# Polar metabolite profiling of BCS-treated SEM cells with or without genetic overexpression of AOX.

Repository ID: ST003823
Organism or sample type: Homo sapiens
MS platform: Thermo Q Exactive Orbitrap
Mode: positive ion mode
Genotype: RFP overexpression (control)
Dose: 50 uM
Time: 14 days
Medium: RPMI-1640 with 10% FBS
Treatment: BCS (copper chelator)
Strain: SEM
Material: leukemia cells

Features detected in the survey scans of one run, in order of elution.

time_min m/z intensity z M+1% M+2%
9.96 250.998 2.8e5 - - -
9.96 491.088 1.7e5 - - -
9.96 190.047 1.2e5 - - -
9.96 136.112 1.1e5 - - -
9.96 375.000 7.3e4 - - -
9.96 176.961 6.9e4 - - -
9.96 164.143 6.6e4 - - -
9.96 277.200 5.8e4 - - -
9.96 184.132 5.2e4 - - -
9.96 258.983 4.8e4 - - -
9.96 230.174 4.2e4 - - -
9.99 310.111 1.2e5 - - -
9.99 134.081 7.0e4 - - -
9.99 353.018 7.0e4 - - -
9.99 158.081 5.8e4 - - -
10.01 448.046 2.0e5 - - -
10.01 932.092 1.1e5 - - -
10.01 218.078 1.1e5 - - -
10.01 166.063 9.5e4 - - -
10.01 216.984 9.3e4 - - -
10.01 388.996 9.1e4 - - -
10.01 214.071 7.2e4 - - -
10.01 188.128 7.0e4 - - -
10.01 261.242 6.8e4 - - -
10.01 279.179 6.6e4 - - -
10.01 708.504 5.8e4 - - -
10.01 212.164 5.7e4 - - -
10.01 380.166 4.9e4 - - -
10.01 313.174 4.7e4 - - -
10.04 303.081 1.2e5 - - -
10.04 247.092 1.1e5 - - -
10.04 609.114 8.7e4 - - -
10.04 271.103 8.4e4 - - -
10.04 222.112 8.2e4 - - -
10.04 272.979 7.9e4 - - -
10.04 112.050 6.4e4 - - -
10.04 193.053 5.5e4 - - -
10.04 186.196 5.0e4 - - -
10.04 368.262 4.5e4 - - -
10.06 136.061 5.5e5 1 8 -
10.06 120.065 4.0e5 - - -
10.06 320.059 2.1e5 - - -
10.06 459.068 1.7e5 - - -
10.06 431.070 1.6e5 - - -
10.06 184.009 1.4e5 - - -
10.06 234.108 1.4e5 - - -
10.06 275.134 1.3e5 - - -
10.06 622.027 9.5e4 - - -
10.06 338.340 7.9e4 - - -
10.06 72.044 6.5e4 - - -
10.06 158.117 5.9e4 - - -
10.06 680.472 5.7e4 - - -
10.06 227.183 5.4e4 - - -
10.06 532.438 4.7e4 - - -
10.06 89.079 4.1e4 - - -
10.06 252.188 3.9e4 - - -
10.09 205.081 4.0e5 - - -
10.09 232.081 2.8e5 - - -
10.09 276.118 1.5e5 - - -
10.09 235.056 7.9e4 - - -
10.09 308.062 7.1e4 - - -
10.09 269.210 7.1e4 - - -
10.09 156.029 5.0e4 - - -
10.09 294.081 4.7e4 - - -
10.09 173.164 4.0e4 - - -
10.11 192.050 6.1e5 - - -
10.11 84.044 4.5e5 - - -
10.11 320.107 3.3e5 - - -
10.11 174.039 2.0e5 - - -
10.11 154.074 1.8e5 - - -
10.11 224.076 1.8e5 - - -
10.11 278.086 1.8e5 - - -
10.11 212.043 1.6e5 - - -
10.11 855.056 1.2e5 - - -
10.11 257.076 1.1e5 - - -
10.11 143.154 1.0e5 - - -
10.11 611.096 1.0e5 - - -
10.11 506.012 9.2e4 - - -
10.11 319.075 8.6e4 - - -
10.11 132.076 8.0e4 - - -
10.11 286.116 7.8e4 - - -
10.11 290.268 7.5e4 - - -
10.11 131.034 6.2e4 - - -
10.11 178.159 5.3e4 - - -
10.11 251.033 4.9e4 - - -
10.11 215.054 4.6e4 - - -
10.11 300.200 4.6e4 - - -
10.11 664.452 4.5e4 - - -
10.11 118.065 4.5e4 - - -
10.11 185.164 4.5e4 - - -
10.11 162.112 4.4e4 - - -
10.11 155.045 4.1e4 - - -
10.14 450.017 5.5e5 1 10 -
10.14 190.199 1.2e5 - - -
10.14 325.041 1.2e5 - - -
10.14 315.057 1.1e5 - - -
10.14 491.031 1.0e5 - - -
10.14 642.028 9.5e4 - - -
10.14 965.091 8.7e4 - - -
10.14 178.071 7.1e4 - - -
10.14 374.039 7.0e4 - - -
10.14 465.990 6.7e4 - - -
10.14 97.028 6.6e4 - - -
10.14 436.339 6.1e4 - - -
10.14 126.055 5.8e4 - - -
10.14 84.055 5.7e4 - - -
10.14 257.041 5.7e4 - - -
10.14 160.096 5.3e4 - - -
10.14 660.038 4.9e4 - - -
10.14 156.138 4.8e4 - - -
10.16 191.066 6.0e5 - - -
10.16 451.117 1.4e5 - - -
10.16 178.122 1.4e5 - - -
10.16 323.107 1.3e5 - - -
10.16 422.034 1.2e5 - - -
10.16 405.007 1.2e5 - - -
10.16 90.055 7.2e4 - - -
10.16 168.065 6.8e4 - - -
10.16 450.003 6.0e4 - - -
10.16 112.039 6.0e4 - - -
10.16 256.029 5.9e4 - - -
10.16 270.278 4.8e4 - - -
10.16 685.195 4.6e4 - - -
10.16 235.169 4.4e4 - - -
10.16 166.086 4.2e4 - - -
10.16 304.065 4.0e4 - - -
10.16 193.133 3.9e4 - - -
10.19 293.097 5.6e5 1 11 -
10.19 138.055 3.7e5 - - -
10.19 630.065 3.2e5 1 19 -
10.19 233.026 2.6e5 - - -
10.19 348.068 2.4e5 - - -
10.19 260.052 2.1e5 - - -
10.19 652.048 9.5e4 - - -
10.19 337.030 9.0e4 - - -
10.19 625.109 8.7e4 - - -
10.19 428.081 7.1e4 - - -
10.19 170.117 6.3e4 - - -
10.19 141.018 5.3e4 - - -
10.19 133.086 5.3e4 - - -
10.19 296.096 5.3e4 - - -
10.19 187.096 5.2e4 - - -
10.21 340.026 3.9e5 - - -
10.21 615.148 2.4e5 - - -
10.21 255.064 1.4e5 - - -
10.21 144.065 1.4e5 - - -
10.21 186.062 8.4e4 - - -
10.21 322.015 6.1e4 - - -
10.21 235.153 6.0e4 - - -
10.21 141.040 5.8e4 - - -
10.21 912.157 5.0e4 - - -
10.21 128.107 4.6e4 - - -
10.21 325.075 4.3e4 - - -
10.24 230.065 2.1e5 - - -
10.24 324.057 1.9e5 - - -
10.24 365.067 1.8e5 - - -
10.24 255.008 1.0e5 - - -
10.24 360.112 9.3e4 - - -
10.24 173.055 7.9e4 - - -
10.24 471.998 4.8e4 - - -
10.24 103.131 4.8e4 - - -
10.24 260.076 4.8e4 - - -
10.26 350.070 2.0e5 - - -
10.26 174.998 5.2e4 - - -
10.26 307.076 4.6e4 - - -
10.26 208.044 4.0e4 - - -
10.29 275.087 5.4e5 1 11 -
10.29 284.196 9.3e4 - - -
10.31 241.030 2.3e5 - - -
10.31 757.079 2.1e5 1 24 -
10.31 235.092 1.3e5 - - -
10.31 248.123 9.8e4 - - -
10.31 322.075 8.0e4 - - -
10.31 251.040 7.5e4 - - -
10.31 292.113 5.0e4 - - -
10.31 248.076 4.5e4 - - -
10.34 277.102 1.2e5 - - -
10.34 209.003 1.0e5 - - -
10.34 271.026 7.3e4 - - -
10.34 248.041 6.8e4 - - -
10.34 347.165 6.8e4 - - -
10.34 527.050 5.7e4 - - -
10.34 213.048 4.3e4 - - -
10.37 231.010 2.5e5 - - -
10.37 337.086 1.9e5 - - -
10.37 187.071 7.5e4 - - -
10.37 401.058 5.7e4 - - -
10.37 252.992 5.0e4 - - -
10.37 259.092 5.0e4 - - -
10.37 277.138 4.9e4 - - -
10.37 246.984 4.7e4 - - -
10.37 262.150 4.0e4 - - -
10.39 293.084 3.9e4 - - -
10.42 371.034 6.8e4 - - -
10.42 394.009 5.8e4 - - -
10.42 309.040 5.1e4 - - -
10.42 204.134 4.8e4 - - -
10.44 349.052 3.1e5 - - -
10.44 137.045 1.8e5 - - -
10.44 241.985 9.2e4 - - -
